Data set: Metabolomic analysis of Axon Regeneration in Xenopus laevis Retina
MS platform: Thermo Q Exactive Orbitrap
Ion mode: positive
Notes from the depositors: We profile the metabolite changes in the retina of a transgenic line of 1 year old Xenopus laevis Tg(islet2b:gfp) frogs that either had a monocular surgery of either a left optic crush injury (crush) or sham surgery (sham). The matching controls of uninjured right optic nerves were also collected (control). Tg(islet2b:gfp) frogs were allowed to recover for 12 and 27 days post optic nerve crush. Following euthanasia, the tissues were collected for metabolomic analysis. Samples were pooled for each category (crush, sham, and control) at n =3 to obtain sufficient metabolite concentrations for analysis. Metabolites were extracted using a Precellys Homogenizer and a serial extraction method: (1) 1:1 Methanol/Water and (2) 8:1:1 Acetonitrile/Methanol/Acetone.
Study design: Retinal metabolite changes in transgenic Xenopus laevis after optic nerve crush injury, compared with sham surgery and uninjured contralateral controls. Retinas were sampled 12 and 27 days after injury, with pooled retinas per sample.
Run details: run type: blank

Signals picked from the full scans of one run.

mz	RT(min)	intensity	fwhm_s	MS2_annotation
557.178	0.05	3.1e6	5
602.235	0.05	1.6e6	7
87.092	0.05	1.1e6	5
630.267	0.05	6.4e5	5
488.357	0.05	3.3e5	5
83.061	0.11	3.1e7	5
83.062	0.17	5.9e5	5
74.097	0.19	1.2e7	11
324.150	0.19	6.6e6	8
279.092	0.21	3.7e7	7
284.330	0.21	1.5e7	8	C19H42N+
273.166	0.21	3.9e6	5
263.088	0.21	2.1e6	5
301.074	0.21	1.4e6	5
277.113	0.21	9.9e5	5
127.123	0.21	9.7e5	6
215.125	0.21	9.7e5	5
331.208	0.21	9.1e5	5
353.144	0.21	9.0e5	8
313.197	0.21	8.6e5	5
217.104	0.21	8.4e5	5
278.066	0.21	7.5e5	9
125.107	0.21	7.1e5	6
291.215	0.21	7.1e5	5
261.130	0.21	6.4e5	5
305.156	0.21	6.1e5	5
182.190	0.21	5.7e5	6
309.226	0.21	4.8e5	5
174.185	0.21	3.7e5	6
349.182	0.21	3.5e5	5
146.117	0.21	3.4e5	5
155.154	0.21	3.2e5	5
83.061	0.24	3.3e7	9
123.079	0.24	2.6e6	7
104.107	0.28	9.9e5	8
83.061	0.29	2.0e7	5
87.092	0.31	9.4e5	3
83.061	0.32	2.8e7	2
83.061	0.34	2.5e7	3
284.330	0.34	2.1e7	3	C19H42N+
280.096	0.34	8.8e6	3
273.166	0.34	5.5e6	3
263.088	0.34	3.2e6	3
123.079	0.34	2.6e6	9
301.074	0.34	1.9e6	3
277.113	0.34	1.4e6	3
215.125	0.34	1.4e6	3
279.084	0.34	1.4e6	3
313.197	0.34	1.4e6	3
331.208	0.34	1.4e6	3
217.104	0.34	1.1e6	3
261.130	0.34	1.0e6	3
305.156	0.34	9.3e5	3
349.182	0.34	5.2e5	3
278.568	0.34	5.2e5	3
354.148	0.34	4.2e5	3
173.078	0.34	4.0e5	3
146.117	0.34	4.0e5	3
271.151	0.34	3.8e5	3
155.154	0.34	3.7e5	3
233.201	0.34	3.5e5	3
83.061	0.39	2.2e7	6
74.097	0.41	9.8e6	7
123.079	0.46	2.8e6	6
83.061	0.48	2.8e7	9
280.096	0.48	6.1e6	9
165.051	0.48	2.5e6	12
81.045	0.50	5.5e6	18
83.061	0.52	3.4e7	5
87.092	0.52	9.1e5	4
165.051	0.55	2.9e6	9
123.079	0.55	2.5e6	4
279.092	0.57	3.6e7	11
74.097	0.57	2.7e7	9
83.061	0.57	2.4e7	6
105.042	0.57	5.2e6	4
273.166	0.57	4.8e6	4
95.061	0.57	4.5e6	15
285.334	0.57	4.5e6	6
104.107	0.57	3.5e6	4
263.088	0.57	2.6e6	4
256.299	0.57	2.0e6	6
301.074	0.57	1.8e6	4
298.309	0.57	1.5e6	4
353.144	0.57	1.3e6	6
331.208	0.57	1.2e6	4
277.113	0.57	1.2e6	4
102.091	0.57	1.1e6	4
313.197	0.57	1.1e6	4
278.066	0.57	1.1e6	6
86.097	0.57	1.1e6	4
79.990	0.57	1.0e6	4
261.130	0.57	8.0e5	4
217.104	0.57	7.8e5	4
305.156	0.57	7.3e5	4
291.215	0.57	6.2e5	4
88.112	0.57	5.6e5	4
282.315	0.57	5.6e5	4
305.302	0.57	5.0e5	4
309.226	0.57	4.6e5	4
349.182	0.57	4.6e5	4
271.151	0.57	3.6e5	4
146.117	0.57	3.6e5	4
233.201	0.57	3.4e5	4
74.097	0.61	8.9e6	5
83.061	0.63	2.0e7	5
74.097	0.64	1.3e7	4
95.061	0.64	4.8e6	7
83.061	0.67	3.4e7	6
81.045	0.67	6.3e6	8
123.079	0.67	3.2e6	6
74.097	0.71	8.5e6	6
87.092	0.71	5.6e5	9
95.061	0.73	4.8e6	6
83.062	0.73	1.0e6	5
165.051	0.75	3.5e6	6
279.084	0.77	8.9e5	10
279.092	0.82	6.0e7	6
284.330	0.82	3.8e7	9	C19H42N+
74.097	0.82	1.9e7	9
273.166	0.82	1.1e7	5
105.042	0.82	6.0e6	5
263.088	0.82	5.4e6	5
557.178	0.82	4.2e6	9
301.074	0.82	4.0e6	5
104.107	0.82	3.1e6	5
331.208	0.82	2.6e6	5
353.144	0.82	2.5e6	5
313.197	0.82	2.5e6	5
277.113	0.82	2.3e6	5
127.123	0.82	2.0e6	5
217.104	0.82	2.0e6	5
261.130	0.82	1.8e6	5
305.156	0.82	1.6e6	5
215.125	0.82	1.4e6	7
291.215	0.82	1.3e6	5
182.190	0.82	1.2e6	7
79.990	0.82	1.1e6	5
86.097	0.82	1.0e6	5
282.315	0.82	9.6e5	5
309.226	0.82	9.3e5	5
349.182	0.82	8.7e5	5
271.151	0.82	8.5e5	5
146.117	0.82	8.2e5	5
337.145	0.82	7.6e5	8
579.159	0.82	7.3e5	5
155.154	0.82	7.2e5	5
233.201	0.82	6.9e5	5
341.265	0.82	5.1e5	5
371.091	0.82	5.1e5	5
327.249	0.82	4.6e5	5
259.151	0.82	4.5e5	5
393.208	0.82	4.2e5	5
245.135	0.82	4.0e5	5
365.156	0.82	3.8e5	5
321.130	0.82	3.4e5	5
289.140	0.82	3.4e5	7
229.140	0.82	3.2e5	5
165.051	0.84	3.3e6	5
83.061	0.86	3.6e7	12
225.071	0.86	2.8e6	23
184.045	0.86	9.6e5	16
83.061	0.90	5.6e7	5
83.061	0.97	6.1e7	5
307.062	0.97	4.3e5	15
225.071	0.99	7.3e6	14
279.093	1.01	4.4e7	14
284.330	1.01	4.1e7	12	C19H42N+
81.045	1.01	1.2e7	12
95.061	1.01	9.9e6	8
165.051	1.01	8.2e6	8
332.330	1.01	4.5e6	20
304.299	1.01	3.9e6	24	C21H38N [M]+
256.299	1.01	3.2e6	37
184.045	1.01	1.5e6	23
388.253	1.01	1.0e6	20
360.361	1.01	9.0e5	24	C25H46N+
432.279	1.01	5.8e5	23
233.201	1.01	4.4e5	8
476.305	1.01	3.8e5	22
346.309	1.01	3.5e5	37
320.288	1.01	3.3e5	37
83.061	1.05	7.5e7	5
82.053	1.07	4.7e6	18
72.081	1.07	4.4e5	28
324.150	1.10	1.2e7	31
123.079	1.10	4.7e6	14
74.061	1.12	1.2e6	32
199.001	1.14	5.8e5	35
83.061	1.16	9.5e7	10
284.330	1.18	3.4e7	17	C19H42N+
116.071	1.18	4.1e5	31
83.061	1.20	9.2e7	6
74.097	1.20	2.3e7	28
352.182	1.20	1.6e7	118
75.045	1.20	5.7e5	31
354.284	1.20	4.8e5	38
81.045	1.22	1.5e7	8
296.243	1.22	2.2e6	144
279.093	1.24	6.1e7	23
123.079	1.24	5.5e6	9
336.274	1.24	8.6e5	146
301.074	1.24	4.5e5	29
83.061	1.29	8.0e7	5
74.096	1.29	3.3e5	31
83.061	1.33	9.5e7	6
95.061	1.33	1.5e7	22
83.061	1.35	8.8e7	5
123.079	1.35	5.5e6	9
83.061	1.37	8.5e7	5
350.166	1.39	5.6e5	98
354.188	1.39	4.2e5	115
488.357	1.39	4.0e5	91
532.383	1.39	4.0e5	98
274.170	1.39	3.8e5	14
342.101	1.39	3.4e5	13
165.051	1.42	3.9e6	5
74.097	1.44	2.0e7	11
81.045	1.44	1.5e7	11
280.096	1.46	1.0e7	6
82.053	1.46	5.9e6	13
364.341	1.46	4.9e5	181
83.061	1.50	9.6e7	11
81.045	1.50	1.5e7	8
123.079	1.50	6.2e6	14
84.058	1.50	8.0e5	221
95.061	1.52	1.4e7	17
279.085	1.52	9.3e5	9
282.315	1.52	4.3e5	6
326.157	1.52	4.0e5	107
165.051	1.54	4.4e6	17
225.072	1.54	4.0e6	5
82.053	1.59	5.5e6	10
74.097	1.61	1.9e7	9
83.061	1.63	9.6e7	9
225.072	1.63	4.1e6	9
83.061	1.67	8.2e7	5
74.097	1.67	1.7e7	5
120.056	1.69	3.8e5	222
83.061	1.71	9.1e7	6
95.061	1.73	1.3e7	9
83.061	1.78	8.8e7	8
81.045	1.80	1.6e7	10
82.053	1.80	6.9e6	19
149.117	1.80	4.9e5	172
74.097	1.82	1.7e7	13
123.079	1.82	6.3e6	17
83.061	1.86	9.8e7	8
165.051	1.86	6.9e6	9
557.178	1.86	3.9e6	49
344.227	1.86	1.6e6	93	C14H30O8 [M+NH4]+
174.185	1.86	6.8e5	84
291.216	1.86	6.6e5	54
207.159	1.86	4.0e5	178
304.248	1.86	3.9e5	197
502.373	1.86	3.8e5	28
309.226	1.86	3.5e5	54
293.108	1.86	3.4e5	109
279.093	1.88	7.1e7	26
324.150	1.88	1.7e7	105
251.185	1.88	3.6e6	183
308.242	1.88	3.0e6	142	C15H34NO5+
268.211	1.88	2.4e6	166	C12H30NO5+
277.077	1.88	2.0e6	118
602.236	1.88	1.8e6	49
300.201	1.88	1.7e6	93	C12H26O7 [M+NH4]+
326.253	1.88	1.2e6	103
630.267	1.88	6.8e5	22
295.088	1.88	6.2e5	91
355.124	1.88	4.5e5	119
511.085	1.88	4.3e5	96
634.451	1.88	3.6e5	56
576.409	1.88	3.4e5	142
239.148	1.88	3.4e5	54
81.045	1.90	1.4e7	8
277.113	1.90	1.0e6	14
331.208	1.90	9.6e5	15
313.198	1.90	7.8e5	14
342.101	1.90	5.4e5	15
305.156	1.90	4.8e5	13
264.092	1.90	4.8e5	14
74.096	1.90	4.3e5	5
366.284	1.90	3.5e5	97
165.051	1.95	7.4e6	5
322.135	1.95	7.0e5	111
284.206	1.95	6.6e5	134
217.104	1.95	5.3e5	19
261.130	1.95	4.8e5	15
338.166	1.95	3.5e5	93
254.196	1.95	3.5e5	143
579.160	1.95	3.4e5	15
217.077	1.97	1.1e6	130
240.180	1.97	9.6e5	130
212.149	1.97	7.5e5	183
195.122	1.97	6.5e5	171
546.399	1.97	4.6e5	47	C29H56NO8+
297.246	1.97	4.4e5	78
328.232	1.97	4.4e5	134
590.425	1.97	4.1e5	22
566.344	1.97	3.3e5	86
83.061	1.99	9.8e7	10
81.045	1.99	1.6e7	10
95.061	1.99	1.4e7	17
123.079	1.99	6.7e6	8
166.144	1.99	5.2e5	190
83.061	2.05	9.2e7	4
81.045	2.08	1.5e7	9
263.088	2.10	2.3e6	24
353.145	2.10	1.3e6	26
256.175	2.10	1.1e6	132	C10H26NO6+
301.075	2.10	6.3e5	11
252.188	2.10	4.7e5	183
282.315	2.10	4.5e5	11
83.061	2.12	8.7e7	5
74.097	2.12	1.9e7	4
74.097	2.16	1.9e7	14
83.061	2.18	9.3e7	8
81.045	2.20	1.5e7	4
95.061	2.20	1.2e7	8
280.096	2.20	1.2e7	18
81.045	2.25	1.5e7	9
225.072	2.25	6.6e6	32
165.051	2.27	7.5e6	18
74.097	2.29	1.6e7	9
123.079	2.29	6.5e6	6
83.061	2.33	8.7e7	5
95.024	2.35	6.6e5	196
83.061	2.37	9.3e7	5
74.097	2.37	1.7e7	8
96.064	2.37	8.0e5	232
83.061	2.42	9.4e7	6
81.045	2.42	1.6e7	8
165.051	2.42	8.6e6	9
82.053	2.42	6.6e6	17
225.072	2.42	6.6e6	17
83.061	2.50	8.6e7	4
278.067	2.52	2.3e6	35
286.064	2.52	3.5e5	8
74.097	2.54	2.0e7	12
104.107	2.54	6.4e5	6
83.061	2.57	2.2e6	8
83.061	2.61	8.5e7	5
124.082	2.61	4.6e5	220
71.025	2.63	3.7e5	185
83.061	2.65	9.1e7	6
95.061	2.67	1.4e7	19
138.066	2.67	1.7e6	225
279.085	2.71	8.9e5	14
387.086	2.71	8.7e5	95
331.208	2.71	6.9e5	14
495.090	2.71	5.4e5	42
305.156	2.71	3.9e5	9
301.075	2.71	3.8e5	9
165.051	2.74	9.4e6	8
322.294	2.74	1.1e6	171
336.310	2.74	1.1e6	143	C18H42NO4+
350.326	2.74	9.5e5	165
250.201	2.74	7.1e5	199	C12H28NO4+
279.101	2.74	3.8e5	40
81.045	2.76	1.6e7	19
82.053	2.76	6.7e6	22
224.185	2.76	8.9e5	188
279.085	2.76	4.7e5	9
81.045	2.82	1.5e7	5
83.061	2.84	9.5e7	15
74.097	2.84	2.0e7	14
206.077	2.84	5.6e6	59
224.088	2.84	6.9e5	92
124.024	2.84	6.0e5	43
225.072	2.86	9.2e6	14
333.334	2.86	7.9e5	47
136.050	2.86	4.7e5	220	C6H6N3O+
154.977	2.86	3.2e5	65
81.045	2.88	1.4e7	8
95.061	2.88	1.3e7	6
307.062	2.88	8.1e5	66
237.030	2.91	1.1e6	141
100.112	2.93	3.8e6	19
165.051	2.97	1.1e7	8
196.004	2.99	5.3e6	93
332.330	2.99	3.3e6	46
256.299	2.99	3.3e6	40
184.045	2.99	2.3e6	38
167.048	2.99	1.7e6	92
318.292	2.99	1.1e6	42
208.075	2.99	8.3e5	98
305.303	2.99	6.7e5	40
151.035	2.99	4.1e5	93
284.331	3.01	4.2e7	40	C19H42N+
100.112	3.01	5.3e6	5
298.310	3.01	2.2e6	49	C19H40NO+
278.568	3.01	1.0e6	29
360.362	3.01	6.9e5	50	C25H46N+
228.268	3.01	5.2e5	46
233.201	3.01	4.3e5	37
320.289	3.01	3.8e5	38
83.061	3.08	8.5e7	5
74.097	3.10	1.9e7	6
123.079	3.10	5.9e6	6
293.046	3.10	3.6e5	77
